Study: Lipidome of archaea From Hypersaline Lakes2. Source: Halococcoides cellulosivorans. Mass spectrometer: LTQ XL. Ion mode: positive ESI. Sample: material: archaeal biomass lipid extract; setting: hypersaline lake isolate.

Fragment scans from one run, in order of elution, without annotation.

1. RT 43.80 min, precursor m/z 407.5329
Mz 360.390 rel_int 100
Mz 361.393 rel_int 23
Mz 362.431 rel_int 4

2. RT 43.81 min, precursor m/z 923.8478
Mz 271.017 rel_int 100
Mz 289.089 rel_int 11
Mz 457.379 rel_int 18
Mz 625.443 rel_int 10
Mz 643.440 rel_int 30
Mz 675.794 rel_int 33
Mz 676.795 rel_int 15
Mz 755.760 rel_int 64
Mz 756.724 rel_int 23
Mz 811.826 rel_int 34
Mz 812.766 rel_int 18
Mz 891.723 rel_int 64
Mz 892.729 rel_int 34
Mz 893.883 rel_int 9
Mz 904.585 rel_int 9
Mz 905.791 rel_int 44
Mz 906.829 rel_int 14
Mz 921.800 rel_int 42

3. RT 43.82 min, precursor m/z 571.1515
Mz 133.127 rel_int 9
Mz 177.095 rel_int 9
Mz 199.221 rel_int 7
Mz 221.162 rel_int 20
Mz 251.751 rel_int 18
Mz 265.317 rel_int 7
Mz 295.922 rel_int 6
Mz 313.368 rel_int 7
Mz 319.903 rel_int 10
Mz 341.882 rel_int 26
Mz 357.343 rel_int 10
Mz 363.854 rel_int 17
Mz 385.790 rel_int 13
Mz 436.752 rel_int 8
Mz 450.488 rel_int 29
Mz 459.016 rel_int 100
Mz 527.095 rel_int 15
Mz 549.208 rel_int 10

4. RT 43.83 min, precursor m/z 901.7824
Mz 231.011 rel_int 2
Mz 248.971 rel_int 21
Mz 603.578 rel_int 3
Mz 733.576 rel_int 4
Mz 869.630 rel_int 44
Mz 870.722 rel_int 19
Mz 883.559 rel_int 100
Mz 884.642 rel_int 45

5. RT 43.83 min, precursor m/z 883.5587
Mz 197.113 rel_int 3
Mz 217.078 rel_int 6
Mz 231.013 rel_int 19
Mz 249.095 rel_int 100
Mz 355.148 rel_int 3
Mz 357.403 rel_int 11
Mz 435.492 rel_int 10
Mz 449.340 rel_int 9
Mz 491.517 rel_int 4
Mz 529.379 rel_int 83
Mz 530.422 rel_int 11
Mz 571.410 rel_int 3
Mz 572.437 rel_int 3
Mz 585.363 rel_int 55
Mz 586.420 rel_int 12
Mz 603.459 rel_int 22
Mz 653.460 rel_int 5
Mz 864.818 rel_int 4

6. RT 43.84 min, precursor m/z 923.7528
Mz 271.034 rel_int 100
Mz 289.114 rel_int 16
Mz 457.461 rel_int 21
Mz 625.443 rel_int 11
Mz 643.411 rel_int 41
Mz 644.528 rel_int 15
Mz 675.900 rel_int 52
Mz 676.831 rel_int 24
Mz 755.605 rel_int 87
Mz 756.758 rel_int 34
Mz 811.860 rel_int 43
Mz 812.780 rel_int 19
Mz 891.715 rel_int 91
Mz 892.828 rel_int 40
Mz 893.871 rel_int 14
Mz 905.809 rel_int 63
Mz 906.773 rel_int 19
Mz 921.699 rel_int 32

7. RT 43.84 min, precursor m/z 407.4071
Mz 360.379 rel_int 100
Mz 361.410 rel_int 25

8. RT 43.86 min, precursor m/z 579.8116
Mz 251.847 rel_int 3
Mz 341.995 rel_int 5
Mz 363.989 rel_int 4
Mz 386.062 rel_int 5
Mz 407.801 rel_int 2
Mz 450.479 rel_int 2
Mz 459.050 rel_int 20
Mz 460.035 rel_int 3
Mz 527.076 rel_int 4
Mz 549.164 rel_int 3
Mz 561.145 rel_int 8
Mz 562.294 rel_int 4
Mz 563.401 rel_int 2
Mz 569.197 rel_int 3
Mz 570.912 rel_int 100
Mz 571.615 rel_int 52
Mz 572.760 rel_int 2

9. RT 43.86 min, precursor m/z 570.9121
Mz 177.198 rel_int 13
Mz 207.808 rel_int 8
Mz 221.238 rel_int 24
Mz 251.797 rel_int 25
Mz 265.122 rel_int 10
Mz 295.765 rel_int 9
Mz 309.222 rel_int 6
Mz 319.878 rel_int 15
Mz 341.911 rel_int 27
Mz 353.251 rel_int 6
Mz 357.298 rel_int 13
Mz 363.766 rel_int 18
Mz 385.837 rel_int 12
Mz 415.013 rel_int 6
Mz 450.516 rel_int 30
Mz 458.986 rel_int 100
Mz 527.012 rel_int 24
Mz 549.162 rel_int 21

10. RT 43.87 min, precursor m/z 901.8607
Mz 231.049 rel_int 3
Mz 249.029 rel_int 22
Mz 603.613 rel_int 2
Mz 733.666 rel_int 3
Mz 869.690 rel_int 49
Mz 870.724 rel_int 20
Mz 883.553 rel_int 100
Mz 884.642 rel_int 50

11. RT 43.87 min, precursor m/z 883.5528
Mz 217.064 rel_int 5
Mz 231.118 rel_int 16
Mz 249.124 rel_int 100
Mz 249.992 rel_int 3
Mz 357.354 rel_int 6
Mz 436.532 rel_int 6
Mz 449.463 rel_int 9
Mz 529.346 rel_int 74
Mz 530.464 rel_int 13
Mz 571.371 rel_int 3
Mz 585.491 rel_int 59
Mz 586.482 rel_int 9
Mz 603.354 rel_int 23
Mz 604.451 rel_int 4
Mz 866.028 rel_int 3

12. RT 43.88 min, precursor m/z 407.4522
Mz 239.179 rel_int 2
Mz 361.438 rel_int 100
Mz 362.368 rel_int 20
Mz 388.110 rel_int 2
Mz 389.166 rel_int 9
Mz 391.383 rel_int 4
Mz 399.332 rel_int 3

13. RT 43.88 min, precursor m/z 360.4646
Mz 257.140 rel_int 20
Mz 272.748 rel_int 35
Mz 287.176 rel_int 8
Mz 301.263 rel_int 21
Mz 343.126 rel_int 100

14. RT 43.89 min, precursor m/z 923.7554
Mz 271.081 rel_int 100
Mz 289.126 rel_int 13
Mz 457.398 rel_int 15
Mz 625.493 rel_int 8
Mz 643.435 rel_int 18
Mz 644.525 rel_int 11
Mz 675.834 rel_int 42
Mz 676.839 rel_int 21
Mz 755.688 rel_int 67
Mz 756.877 rel_int 28
Mz 811.857 rel_int 38
Mz 812.903 rel_int 16
Mz 891.711 rel_int 82
Mz 892.759 rel_int 28
Mz 904.584 rel_int 9
Mz 905.790 rel_int 45
Mz 906.820 rel_int 20
Mz 921.703 rel_int 29

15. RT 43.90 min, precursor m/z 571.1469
Mz 133.169 rel_int 13
Mz 177.221 rel_int 9
Mz 207.759 rel_int 8
Mz 221.215 rel_int 20
Mz 251.837 rel_int 20
Mz 265.218 rel_int 8
Mz 309.119 rel_int 6
Mz 319.840 rel_int 11
Mz 341.933 rel_int 31
Mz 357.306 rel_int 12
Mz 363.659 rel_int 17
Mz 386.028 rel_int 15
Mz 407.996 rel_int 9
Mz 436.782 rel_int 9
Mz 450.389 rel_int 34
Mz 459.061 rel_int 100
Mz 526.952 rel_int 16
Mz 549.143 rel_int 21

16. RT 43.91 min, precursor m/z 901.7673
Mz 230.963 rel_int 2
Mz 249.081 rel_int 21
Mz 733.698 rel_int 3
Mz 869.664 rel_int 45
Mz 870.779 rel_int 18
Mz 883.556 rel_int 100
Mz 884.633 rel_int 45

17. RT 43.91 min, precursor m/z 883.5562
Mz 217.094 rel_int 7
Mz 231.088 rel_int 17
Mz 249.087 rel_int 100
Mz 339.385 rel_int 4
Mz 357.350 rel_int 4
Mz 435.401 rel_int 5
Mz 449.415 rel_int 8
Mz 529.428 rel_int 88
Mz 530.433 rel_int 27
Mz 571.399 rel_int 13
Mz 585.396 rel_int 75
Mz 586.490 rel_int 11
Mz 601.697 rel_int 3
Mz 603.376 rel_int 22
Mz 604.271 rel_int 6
Mz 653.709 rel_int 6
Mz 654.683 rel_int 5
Mz 865.239 rel_int 3

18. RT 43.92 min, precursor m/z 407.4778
Mz 226.980 rel_int 8
Mz 239.264 rel_int 14
Mz 271.063 rel_int 10
Mz 273.222 rel_int 7
Mz 307.832 rel_int 15
Mz 321.811 rel_int 6
Mz 328.016 rel_int 5
Mz 341.074 rel_int 10
Mz 347.142 rel_int 7
Mz 362.421 rel_int 100
Mz 363.320 rel_int 19
Mz 370.157 rel_int 7
Mz 377.291 rel_int 5
Mz 389.230 rel_int 50
Mz 390.390 rel_int 18
Mz 391.305 rel_int 21
Mz 399.899 rel_int 18
Mz 405.340 rel_int 14

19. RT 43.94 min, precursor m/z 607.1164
Mz 133.067 rel_int 9
Mz 177.064 rel_int 15
Mz 199.178 rel_int 10
Mz 221.239 rel_int 15
Mz 273.924 rel_int 8
Mz 309.374 rel_int 7
Mz 333.936 rel_int 19
Mz 341.271 rel_int 12
Mz 355.889 rel_int 29
Mz 377.886 rel_int 25
Mz 385.407 rel_int 7
Mz 422.049 rel_int 16
Mz 481.035 rel_int 100
Mz 508.741 rel_int 8
Mz 509.960 rel_int 7
Mz 563.028 rel_int 16
Mz 585.214 rel_int 27
Mz 591.517 rel_int 14

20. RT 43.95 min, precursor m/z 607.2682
Mz 177.201 rel_int 15
Mz 221.173 rel_int 11
Mz 251.771 rel_int 29
Mz 273.793 rel_int 24
Mz 295.780 rel_int 11
Mz 309.268 rel_int 12
Mz 333.801 rel_int 16
Mz 355.948 rel_int 31
Mz 377.668 rel_int 26
Mz 385.459 rel_int 15
Mz 399.912 rel_int 18
Mz 472.360 rel_int 22
Mz 480.829 rel_int 100
Mz 481.686 rel_int 28
Mz 563.224 rel_int 19
Mz 564.411 rel_int 9
Mz 584.975 rel_int 22
Mz 591.547 rel_int 12

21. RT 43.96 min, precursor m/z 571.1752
Mz 133.070 rel_int 16
Mz 177.040 rel_int 17
Mz 199.205 rel_int 13
Mz 221.205 rel_int 27
Mz 243.156 rel_int 13
Mz 273.809 rel_int 22
Mz 295.767 rel_int 11
Mz 313.307 rel_int 15
Mz 319.955 rel_int 17
Mz 342.045 rel_int 31
Mz 357.290 rel_int 8
Mz 364.212 rel_int 13
Mz 437.402 rel_int 7
Mz 450.432 rel_int 53
Mz 458.808 rel_int 100
Mz 459.493 rel_int 50
Mz 527.085 rel_int 18
Mz 548.849 rel_int 16

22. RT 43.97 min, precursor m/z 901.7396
Mz 231.086 rel_int 3
Mz 249.029 rel_int 22
Mz 733.751 rel_int 3
Mz 869.698 rel_int 46
Mz 870.647 rel_int 18
Mz 883.609 rel_int 100
Mz 884.645 rel_int 43

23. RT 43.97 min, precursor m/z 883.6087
Mz 216.997 rel_int 10
Mz 231.012 rel_int 20
Mz 248.994 rel_int 100
Mz 277.287 rel_int 3
Mz 357.391 rel_int 11
Mz 358.438 rel_int 3
Mz 435.509 rel_int 7
Mz 449.508 rel_int 11
Mz 529.347 rel_int 93
Mz 530.466 rel_int 15
Mz 571.383 rel_int 5
Mz 585.415 rel_int 75
Mz 586.344 rel_int 13
Mz 603.387 rel_int 29
Mz 604.453 rel_int 7
Mz 653.220 rel_int 4
Mz 654.078 rel_int 4
Mz 863.703 rel_int 4

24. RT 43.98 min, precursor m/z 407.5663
Mz 360.376 rel_int 100
Mz 361.376 rel_int 22

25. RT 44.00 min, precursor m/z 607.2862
Mz 133.155 rel_int 8
Mz 221.209 rel_int 20
Mz 251.856 rel_int 15
Mz 265.180 rel_int 11
Mz 273.697 rel_int 12
Mz 295.718 rel_int 13
Mz 333.905 rel_int 16
Mz 341.286 rel_int 12
Mz 355.916 rel_int 33
Mz 377.800 rel_int 23
Mz 385.400 rel_int 14
Mz 399.877 rel_int 15
Mz 472.503 rel_int 28
Mz 480.992 rel_int 100
Mz 563.138 rel_int 19
Mz 564.339 rel_int 9
Mz 585.076 rel_int 12
Mz 591.523 rel_int 10

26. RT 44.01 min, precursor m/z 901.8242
Mz 231.027 rel_int 3
Mz 249.046 rel_int 19
Mz 733.808 rel_int 3
Mz 869.725 rel_int 44
Mz 870.716 rel_int 18
Mz 883.668 rel_int 100
Mz 884.661 rel_int 39

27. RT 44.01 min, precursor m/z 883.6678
Mz 216.987 rel_int 6
Mz 231.071 rel_int 15
Mz 249.012 rel_int 100
Mz 320.355 rel_int 2
Mz 356.800 rel_int 3
Mz 435.437 rel_int 7
Mz 449.478 rel_int 10
Mz 450.675 rel_int 2
Mz 529.419 rel_int 82
Mz 530.512 rel_int 11
Mz 571.533 rel_int 5
Mz 572.481 rel_int 2
Mz 585.472 rel_int 52
Mz 586.465 rel_int 11
Mz 603.346 rel_int 11
Mz 604.488 rel_int 9
Mz 653.574 rel_int 6
Mz 865.632 rel_int 5

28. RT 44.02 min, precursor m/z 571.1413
Mz 133.169 rel_int 13
Mz 221.218 rel_int 19
Mz 251.796 rel_int 27
Mz 265.146 rel_int 10
Mz 273.743 rel_int 16
Mz 309.349 rel_int 10
Mz 313.320 rel_int 10
Mz 319.721 rel_int 15
Mz 341.858 rel_int 16
Mz 357.150 rel_int 8
Mz 363.896 rel_int 19
Mz 428.166 rel_int 8
Mz 436.900 rel_int 9
Mz 450.528 rel_int 43
Mz 459.002 rel_int 100
Mz 527.283 rel_int 12
Mz 548.833 rel_int 15
Mz 560.542 rel_int 9

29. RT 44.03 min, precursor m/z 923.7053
Mz 271.027 rel_int 100
Mz 289.091 rel_int 9
Mz 457.397 rel_int 17
Mz 625.465 rel_int 9
Mz 643.480 rel_int 30
Mz 644.461 rel_int 8
Mz 675.785 rel_int 41
Mz 676.857 rel_int 18
Mz 755.664 rel_int 73
Mz 756.720 rel_int 34
Mz 811.844 rel_int 40
Mz 812.764 rel_int 12
Mz 891.684 rel_int 90
Mz 892.755 rel_int 41
Mz 893.824 rel_int 12
Mz 905.767 rel_int 58
Mz 906.890 rel_int 23
Mz 921.671 rel_int 25

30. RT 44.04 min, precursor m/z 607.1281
Mz 133.172 rel_int 10
Mz 221.163 rel_int 13
Mz 251.784 rel_int 17
Mz 265.214 rel_int 7
Mz 273.725 rel_int 17
Mz 295.779 rel_int 9
Mz 309.189 rel_int 8
Mz 333.739 rel_int 13
Mz 341.358 rel_int 11
Mz 355.919 rel_int 34
Mz 377.865 rel_int 29
Mz 385.366 rel_int 15
Mz 399.872 rel_int 12
Mz 472.454 rel_int 24
Mz 480.976 rel_int 100
Mz 563.118 rel_int 34
Mz 585.166 rel_int 18
Mz 591.486 rel_int 12
